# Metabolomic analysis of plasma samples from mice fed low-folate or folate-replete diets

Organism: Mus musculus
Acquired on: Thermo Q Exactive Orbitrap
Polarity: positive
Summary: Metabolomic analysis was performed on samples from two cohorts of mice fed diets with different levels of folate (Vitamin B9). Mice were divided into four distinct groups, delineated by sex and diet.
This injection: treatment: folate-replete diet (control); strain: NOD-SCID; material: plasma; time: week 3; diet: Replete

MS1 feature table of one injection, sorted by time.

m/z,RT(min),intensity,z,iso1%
811.801,17.91,5.4e5,-,-
464.857,17.91,4.6e5,-,-
128.971,17.91,4.0e5,-,-
554.814,17.91,3.7e5,-,-
447.347,17.91,3.7e5,-,-
593.806,17.91,3.7e5,-,-
837.719,17.91,3.7e5,-,-
526.831,17.91,3.6e5,-,-
340.860,17.91,3.5e5,-,-
907.277,17.91,3.4e5,-,-
274.935,17.91,3.2e5,-,-
659.275,17.91,3.2e5,-,-
895.782,17.91,2.7e5,-,-
286.928,17.91,2.3e5,-,-
235.128,17.91,2.0e5,-,-
615.312,17.91,1.6e5,-,-
123.055,17.91,1.4e5,-,-
884.793,17.93,7.1e5,-,-
128.946,17.93,5.5e5,-,-
509.850,17.93,5.2e5,1,38
886.765,17.93,4.7e5,-,-
128.963,17.93,4.7e5,-,-
917.766,17.93,4.2e5,-,-
593.330,17.93,3.4e5,2,94
923.683,17.93,3.1e5,-,-
234.902,17.93,2.9e5,-,-
948.764,17.93,2.9e5,-,-
158.154,17.93,2.9e5,-,-
274.789,17.93,2.7e5,-,-
877.746,17.93,2.3e5,-,-
626.288,17.93,2.2e5,-,-
214.028,17.93,2.1e5,-,-
604.321,17.93,2.0e5,-,-
413.872,17.93,1.7e5,-,-
677.311,17.93,1.6e5,-,-
173.154,17.93,1.6e5,-,-
340.716,17.93,1.5e5,-,-
142.967,17.93,1.5e5,-,-
100.076,17.93,1.5e5,-,-
488.869,17.93,1.5e5,-,-
644.338,17.93,1.5e5,-,-
77.641,17.93,1.2e5,-,-
219.174,17.93,1.1e5,-,-
634.819,17.95,9.6e5,-,-
594.802,17.95,8.2e5,-,-
171.099,17.95,7.9e5,-,-
234.930,17.95,7.1e5,-,-
234.908,17.95,6.9e5,-,-
477.846,17.95,6.6e5,-,-
727.819,17.95,5.8e5,-,-
813.773,17.95,5.5e5,-,-
864.782,17.95,5.2e5,-,-
950.738,17.95,5.0e5,-,-
784.734,17.95,4.9e5,-,-
932.702,17.95,4.8e5,-,-
689.773,17.95,4.4e5,-,-
740.783,17.95,4.4e5,-,-
959.756,17.95,3.9e5,-,-
169.980,17.95,3.8e5,-,-
824.763,17.95,3.7e5,-,-
248.931,17.95,3.4e5,-,-
340.903,17.95,3.2e5,-,-
140.972,17.95,3.1e5,-,-
937.775,17.95,2.9e5,-,-
553.312,17.95,2.9e5,-,-
792.293,17.95,2.8e5,-,-
509.348,17.95,2.7e5,-,-
773.755,17.95,2.3e5,-,-
688.301,17.95,2.1e5,-,-
719.302,17.95,2.1e5,-,-
595.303,17.95,2.1e5,-,-
316.920,17.95,1.6e5,-,-
186.957,17.95,1.2e5,-,-
422.884,17.95,1.0e5,-,-
603.819,17.97,1.0e6,-,-
800.810,17.97,9.3e5,-,-
539.847,17.97,9.3e5,-,-
466.856,17.97,9.2e5,-,-
645.810,17.97,9.1e5,-,-
711.755,17.97,9.0e5,-,-
707.810,17.97,8.9e5,-,-
749.800,17.97,8.9e5,-,-
601.847,17.97,7.8e5,-,-
954.683,17.97,7.1e5,-,-
791.792,17.97,6.7e5,-,-
731.750,17.97,6.4e5,-,-
643.837,17.97,6.1e5,-,-
729.792,17.97,5.6e5,-,-
687.800,17.97,5.3e5,-,-
802.782,17.97,5.2e5,-,-
793.764,17.97,4.9e5,-,-
559.855,17.97,4.9e5,-,-
875.774,17.97,4.7e5,-,-
990.756,17.97,4.3e5,-,-
455.864,17.97,4.0e5,-,-
855.764,17.97,3.8e5,-,-
610.864,17.97,3.8e5,-,-
762.763,17.97,3.7e5,-,-
817.719,17.97,3.7e5,2,66
822.742,17.97,3.6e5,-,-
709.782,17.97,3.6e5,-,-
519.823,17.97,3.2e5,-,-
360.878,17.97,3.2e5,-,-
292.921,17.97,3.1e5,-,-
542.322,17.97,3.1e5,-,-
606.294,17.97,2.8e5,-,-
582.339,17.97,2.8e5,-,-
846.745,17.97,2.8e5,-,-
590.856,17.97,2.8e5,-,-
853.791,17.97,2.7e5,-,-
848.717,17.97,2.6e5,-,-
778.827,17.97,2.3e5,-,-
908.747,17.97,2.2e5,-,-
660.778,17.97,2.2e5,-,-
102.974,17.97,2.2e5,-,-
624.329,17.97,2.1e5,-,-
679.270,17.97,2.1e5,-,-
823.294,17.97,1.8e5,2,120
594.831,17.97,1.8e5,-,-
666.321,17.97,1.7e5,-,-
697.320,17.97,1.5e5,-,-
72.758,17.97,1.1e5,-,-
497.855,17.99,9.2e5,-,-
612.837,17.99,8.9e5,-,-
678.767,17.99,8.7e5,-,-
844.773,17.99,8.2e5,-,-
572.805,17.99,8.2e5,-,-
826.738,17.99,8.0e5,-,-
528.856,17.99,7.2e5,-,-
583.810,17.99,6.9e5,-,-
252.025,17.99,6.9e5,-,-
968.775,17.99,5.6e5,-,-
769.809,17.99,5.2e5,-,-
694.846,17.99,5.0e5,-,-
897.756,17.99,4.7e5,-,-
84.963,17.99,3.8e5,-,-
815.746,17.99,3.3e5,-,-
910.719,17.99,2.9e5,-,-
500.329,17.99,2.6e5,-,-
708.311,17.99,2.5e5,-,-
531.330,17.99,2.4e5,-,-
73.196,17.99,2.3e5,-,-
712.256,17.99,2.2e5,-,-
961.728,17.99,1.9e5,-,-
781.302,17.99,1.9e5,-,-
739.312,17.99,1.9e5,-,-
441.297,17.99,1.8e5,-,-
317.997,17.99,1.7e5,-,-
753.744,17.99,1.6e5,-,-
742.756,18.00,1.0e6,-,-
656.801,18.00,6.5e5,-,-
833.784,18.00,5.9e5,-,-
870.700,18.00,5.6e5,-,-
751.772,18.00,3.8e5,-,-
487.868,18.00,3.2e5,-,-
939.748,18.00,2.8e5,-,-
433.331,18.00,2.6e5,-,-
795.736,18.00,2.6e5,-,-
128.941,18.00,2.5e5,-,-
765.739,18.00,2.4e5,-,-
317.916,18.00,2.3e5,-,-
761.793,18.00,2.3e5,-,-
635.320,18.00,2.1e5,-,-
517.865,18.00,2.0e5,-,-
835.757,18.00,1.7e5,-,-
921.710,18.00,1.6e5,-,-
150.027,18.00,1.6e5,-,-
85.219,18.00,1.0e5,-,-
128.937,18.02,4.4e5,-,-
659.777,18.02,4.2e5,-,-
976.665,18.02,2.5e5,-,-
413.265,18.02,2.4e5,-,-
320.904,18.02,2.1e5,-,-
70.754,18.02,1.5e5,-,-
135.104,18.02,1.4e5,-,-
75.200,18.02,1.2e5,-,-
235.011,18.04,2.7e5,-,-
202.922,18.04,2.4e5,-,-
404.886,18.04,2.4e5,-,-
275.033,18.04,2.0e5,-,-
362.022,18.04,1.8e5,-,-
205.086,18.04,1.4e5,-,-
981.741,18.06,3.2e5,-,-
136.022,18.06,1.9e5,-,-
111.055,18.06,1.7e5,-,-
253.059,18.06,1.5e5,-,-
186.944,18.06,1.0e5,-,-
175.090,18.08,9.2e4,-,-
296.051,18.10,4.4e5,-,-
128.993,18.12,6.1e5,-,-
268.893,18.12,9.7e4,-,-
180.964,18.14,2.0e5,-,-
219.174,18.14,1.1e5,-,-
172.153,18.14,9.8e4,-,-
290.269,18.16,1.6e5,-,-
203.223,18.18,2.3e5,-,-
576.829,18.20,1.1e5,-,-
189.113,18.20,9.3e4,-,-
316.188,18.20,8.0e4,-,-
84.911,18.20,7.9e4,-,-
470.864,18.22,3.0e5,-,-
218.944,18.22,1.8e5,-,-
324.908,18.24,9.9e5,-,-
430.872,18.24,4.0e5,-,-
536.837,18.24,2.4e5,-,-
642.800,18.24,1.5e5,-,-
257.935,18.24,1.3e5,-,-
165.114,18.24,1.1e5,-,-
597.805,18.24,1.1e5,-,-
514.855,18.24,8.0e4,-,-
323.907,18.24,8.0e4,-,-
109.076,18.24,7.6e4,-,-
364.900,18.26,5.3e5,-,-
228.007,18.26,5.0e5,-,-
192.965,18.26,4.6e5,-,-
152.972,18.26,3.0e5,-,-
182.949,18.26,1.7e5,-,-
408.890,18.26,1.4e5,-,-
212.084,18.26,1.1e5,-,-
272.033,18.26,1.0e5,-,-
492.872,18.26,8.7e4,-,-
251.000,18.26,7.9e4,-,-
111.979,18.28,1.3e5,-,-
330.876,18.28,7.3e4,-,-
242.963,18.30,2.2e5,-,-
414.898,18.30,1.2e5,-,-
454.891,18.30,8.4e4,-,-
248.170,18.30,8.0e4,-,-
546.803,18.30,7.4e4,-,-
356.856,18.32,5.9e5,-,-
396.848,18.32,4.3e5,-,-
462.820,18.32,3.0e5,-,-
502.813,18.32,2.0e5,-,-
568.783,18.32,2.0e5,-,-
166.097,18.32,1.4e5,-,-
348.927,18.32,1.4e5,-,-
334.874,18.32,1.3e5,-,-
674.747,18.32,1.2e5,-,-
308.934,18.32,1.2e5,-,-
268.902,18.32,1.2e5,-,-
418.856,18.32,1.1e5,-,-
440.838,18.32,9.6e4,-,-
252.890,18.32,9.4e4,-,-
608.777,18.32,8.1e4,-,-
524.820,18.32,7.6e4,-,-
138.919,18.34,1.6e5,-,-
518.787,18.34,1.4e5,-,-
292.882,18.34,1.2e5,-,-
690.720,18.34,7.2e4,-,-
184.920,18.36,6.5e5,-,-
478.794,18.36,2.3e5,-,-
584.758,18.36,1.3e5,-,-
600.732,18.38,1.1e5,-,-
97.006,18.38,8.8e4,-,-
534.761,18.38,8.6e4,-,-
266.865,18.40,8.9e5,-,-
412.822,18.40,3.0e5,-,-
160.894,18.40,8.6e4,-,-
141.110,18.40,8.6e4,-,-
350.847,18.40,8.1e4,-,-
306.858,18.42,8.0e5,-,-
372.829,18.42,4.7e5,-,-
224.912,18.42,2.2e5,-,-
210.089,18.42,1.7e5,-,-
308.856,18.42,1.7e5,-,-
268.864,18.42,1.3e5,-,-
366.822,18.42,8.8e4,-,-
550.735,18.42,8.7e4,-,-
616.705,18.42,8.0e4,-,-
89.068,18.42,7.5e4,-,-
284.876,18.42,7.3e4,-,-
282.839,18.44,8.2e5,-,-
251.054,18.44,7.9e5,-,-
200.894,18.44,5.4e5,-,-
284.837,18.44,2.2e5,-,-
494.768,18.44,1.9e5,-,-
229.120,18.44,1.6e5,-,-
80.954,18.44,1.2e5,-,-
390.801,18.44,1.2e5,-,-
127.953,18.44,1.1e5,-,-
130.952,18.44,1.1e5,-,-
374.827,18.44,9.1e4,-,-
566.708,18.44,7.2e4,-,-
322.832,18.46,6.0e5,-,-
216.868,18.46,3.6e5,-,-
338.806,18.46,3.5e5,-,-
428.796,18.46,2.1e5,-,-
444.770,18.46,1.9e5,-,-
510.742,18.46,1.8e5,-,-
240.886,18.46,1.3e5,-,-
260.857,18.46,9.4e4,-,-
542.690,18.46,9.2e4,-,-
232.842,18.46,9.2e4,-,-
632.679,18.46,8.9e4,-,-
202.892,18.46,8.8e4,-,-
382.795,18.46,8.4e4,-,-
434.334,18.46,7.6e4,-,-
388.803,18.48,3.9e5,-,-
354.779,18.48,1.8e5,-,-
324.830,18.48,1.8e5,-,-
218.103,18.48,1.6e5,-,-
429.240,18.48,1.0e5,-,-
173.057,18.48,1.0e5,-,-
406.775,18.48,9.4e4,-,-
252.049,18.50,9.6e5,-,-
198.923,18.50,6.1e5,-,-
298.813,18.50,5.6e5,-,-
96.928,18.50,4.9e5,-,-
245.979,18.50,2.3e5,-,-
314.787,18.50,1.7e5,-,-
300.811,18.50,1.6e5,-,-
143.927,18.50,1.4e5,-,-
288.007,18.50,1.2e5,-,-
340.804,18.50,1.2e5,-,-
404.777,18.52,2.7e5,-,-
160.967,18.52,1.1e5,-,-
180.872,18.52,1.0e5,-,-
460.744,18.54,1.3e5,-,-
446.768,18.54,8.9e4,-,-
457.271,18.54,7.1e4,-,-
244.984,18.56,9.3e4,-,-
420.751,18.58,1.5e5,-,-
526.716,18.58,1.2e5,-,-
200.921,18.58,1.0e5,-,-
277.095,18.60,8.9e4,-,-
332.162,18.62,9.2e4,-,-
232.040,18.64,1.1e5,-,-
430.794,18.64,7.2e4,-,-
421.173,18.68,3.2e5,1,24
266.151,18.68,9.3e4,-,-
199.169,18.74,8.6e4,-,-
324.908,18.80,9.2e4,-,-
250.892,18.82,4.9e5,-,-
873.529,18.82,7.3e4,-,-
126.103,18.92,2.2e5,-,-
461.138,18.98,8.7e4,-,-
144.066,18.98,8.2e4,-,-
673.229,19.00,7.7e4,-,-
228.196,19.02,2.2e5,-,-
212.012,19.02,1.1e5,-,-
128.071,19.04,7.7e4,-,-
234.918,19.06,3.7e5,-,-
209.069,19.06,1.1e5,-,-
218.896,19.06,1.0e5,-,-
249.185,19.06,7.3e4,-,-
125.071,19.08,5.6e5,-,-
212.179,19.08,1.1e5,-,-
186.124,19.14,1.2e5,-,-
276.195,19.16,3.0e5,-,-
212.081,19.21,1.3e5,-,-
136.062,19.21,7.2e4,-,-
384.220,19.25,8.0e4,-,-
164.930,19.27,7.3e4,-,-
73.065,19.31,9.1e5,-,-
268.893,19.33,8.9e4,-,-
390.877,19.35,7.4e4,-,-
186.944,19.37,1.4e5,-,-
378.874,19.37,8.2e4,-,-
155.107,19.39,2.6e5,-,-
116.071,19.39,1.1e5,-,-
168.138,19.41,1.8e5,-,-
175.119,19.43,3.0e5,-,-
212.033,19.43,1.7e5,-,-
212.179,19.43,1.2e5,-,-
166.975,19.43,9.7e4,-,-
125.071,19.47,5.2e5,1,9
168.069,19.47,3.1e5,-,-
139.050,19.47,1.2e5,-,-
142.086,19.47,8.0e4,-,-
252.025,19.47,7.5e4,-,-
193.134,19.49,1.3e5,-,-
313.175,19.49,1.2e5,-,-
89.060,19.55,9.4e5,1,4
101.060,19.55,6.0e5,-,-
149.060,19.55,1.1e5,-,-
192.131,19.55,8.2e4,-,-
95.060,19.57,9.9e5,-,-
261.121,19.57,1.1e5,-,-
219.195,19.57,8.1e4,-,-
195.123,19.57,7.1e4,-,-
112.087,19.59,7.2e5,-,-
194.085,19.59,3.3e5,-,-
123.055,19.59,1.2e5,-,-
212.103,19.61,2.3e5,-,-
151.112,19.61,8.1e4,-,-
163.075,19.61,7.6e4,-,-
185.127,19.63,8.4e4,-,-
202.922,19.65,1.9e5,-,-
212.012,19.65,1.2e5,-,-
215.094,19.67,1.5e5,-,-
257.149,19.67,1.3e5,-,-
138.055,19.67,7.9e4,-,-
161.096,19.67,7.4e4,-,-
95.060,19.69,9.1e5,-,-
88.076,19.69,7.5e5,-,-
143.040,19.69,3.1e5,-,-
104.071,19.69,2.8e5,-,-
156.077,19.69,2.6e5,-,-
193.095,19.69,1.7e5,-,-
233.915,19.69,1.7e5,-,-
